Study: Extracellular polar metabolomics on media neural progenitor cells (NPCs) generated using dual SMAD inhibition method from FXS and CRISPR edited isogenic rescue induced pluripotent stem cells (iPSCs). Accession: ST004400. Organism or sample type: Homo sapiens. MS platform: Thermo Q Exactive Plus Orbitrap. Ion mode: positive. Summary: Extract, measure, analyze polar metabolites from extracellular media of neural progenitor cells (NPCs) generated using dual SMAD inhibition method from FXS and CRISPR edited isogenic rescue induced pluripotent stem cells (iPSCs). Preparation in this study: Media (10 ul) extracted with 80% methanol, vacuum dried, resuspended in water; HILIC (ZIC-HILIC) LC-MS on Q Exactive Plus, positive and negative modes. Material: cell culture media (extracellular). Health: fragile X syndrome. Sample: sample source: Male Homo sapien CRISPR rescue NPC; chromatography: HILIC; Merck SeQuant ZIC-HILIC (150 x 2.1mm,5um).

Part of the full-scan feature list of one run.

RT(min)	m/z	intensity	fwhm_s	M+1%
0.12	247.051	7.4e4	9	-
0.14	132.065	4.9e5	6	-
0.14	135.092	4.2e5	6	-
0.14	156.102	2.9e5	7	-
0.14	149.100	2.7e5	7	-
0.14	151.123	2.6e5	17	-
0.14	146.137	1.7e5	9	-
0.14	176.070	1.6e5	7	-
0.14	191.118	1.3e5	10	-
0.14	220.096	1.0e5	17	-
0.14	218.081	9.6e4	21	-
0.17	185.038	6.6e4	11	-
0.19	140.070	2.4e5	10	-
0.19	221.186	7.0e4	26	-
0.24	182.048	8.4e4	16	-
0.24	120.102	7.4e4	16	-
0.26	175.098	1.1e5	39	-
0.26	224.139	7.8e4	13	-
0.26	226.118	6.2e4	11	-
0.29	206.067	9.1e4	30	-
0.31	91.055	2.5e5	13	-
0.31	119.085	1.1e5	30	-
0.31	319.072	7.1e4	14	-
0.31	585.288	6.4e4	20	-
0.31	130.097	6.4e4	10	-
0.31	254.150	6.4e4	9	-
0.31	245.150	5.7e4	9	-
0.33	118.083	1.2e5	11	-
0.33	204.138	9.3e4	33	-
0.33	279.133	8.2e4	20	-
0.33	158.040	7.6e4	9	-
0.33	120.081	7.2e4	27	-
0.33	218.129	7.2e4	11	-
0.36	136.069	1.4e5	13	-
0.36	196.108	1.1e5	20	-
0.36	210.076	9.0e4	29	-
0.36	180.077	8.7e4	9	-
0.36	221.017	5.9e4	10	-
0.41	189.066	8.5e4	30	-
0.43	452.880	7.0e4	7	-
0.43	100.051	5.3e4	10	-
0.45	200.237	8.4e4	31	-
0.45	234.124	6.1e4	14	-
0.48	140.070	2.5e5	10	-
0.48	225.087	1.0e5	34	-
0.48	202.097	7.5e4	11	-
0.50	233.044	6.1e4	13	-
0.52	137.071	3.5e5	13	-
0.52	91.054	1.8e5	7	-
0.52	268.076	1.0e5	9	-
0.52	275.123	9.6e4	30	-
0.52	207.124	8.9e4	17	-
0.52	238.107	7.1e4	16	-
0.52	177.138	6.7e4	13	-
0.55	111.057	8.9e4	21	-
0.55	113.035	8.0e4	14	-
0.55	251.054	7.4e4	17	-
0.57	240.142	9.4e4	38	-
0.57	175.108	8.6e4	53	-
0.57	268.245	6.9e4	16	-
0.60	136.075	1.4e5	44	-
0.60	174.102	9.9e4	14	-
0.60	629.314	9.8e4	16	-
0.60	254.102	9.6e4	19	-
0.60	192.102	9.1e4	20	-
0.60	181.133	8.2e4	21	-
0.60	82.066	8.1e4	10	-
0.60	139.123	8.0e4	7	-
0.62	137.071	4.3e5	29	-
0.62	118.082	1.4e5	71	-
0.62	249.123	1.1e5	17	-
0.62	160.901	6.6e4	9	-
0.62	191.118	6.6e4	11	-
0.62	164.107	6.2e4	14	-
0.62	241.102	6.1e4	9	-
0.64	158.040	9.9e4	73	-
0.64	240.109	9.0e4	27	-
0.64	432.280	8.2e4	24	-
0.64	228.086	7.0e4	16	-
0.64	150.128	5.7e4	23	-
0.67	136.067	1.7e5	41	-
0.67	365.105	1.0e5	20	-
0.67	188.111	7.5e4	19	-
0.69	118.083	1.2e5	20	-
0.69	196.108	1.1e5	70	-
0.69	221.128	9.0e4	6	-
0.69	388.254	8.2e4	44	-
0.69	145.049	8.0e4	10	-
0.71	91.055	2.6e5	11	-
0.71	198.149	8.1e4	11	-
0.71	169.133	7.6e4	23	-
0.71	157.045	7.1e4	11	-
0.71	177.113	7.0e4	16	-
0.71	252.048	6.4e4	10	-
0.74	126.103	3.9e5	81	-
0.74	239.101	2.0e5	19	-
0.74	234.124	1.2e5	21	-
0.74	139.098	8.8e4	48	-
0.74	224.103	8.6e4	11	-
0.74	257.959	8.4e4	9	-
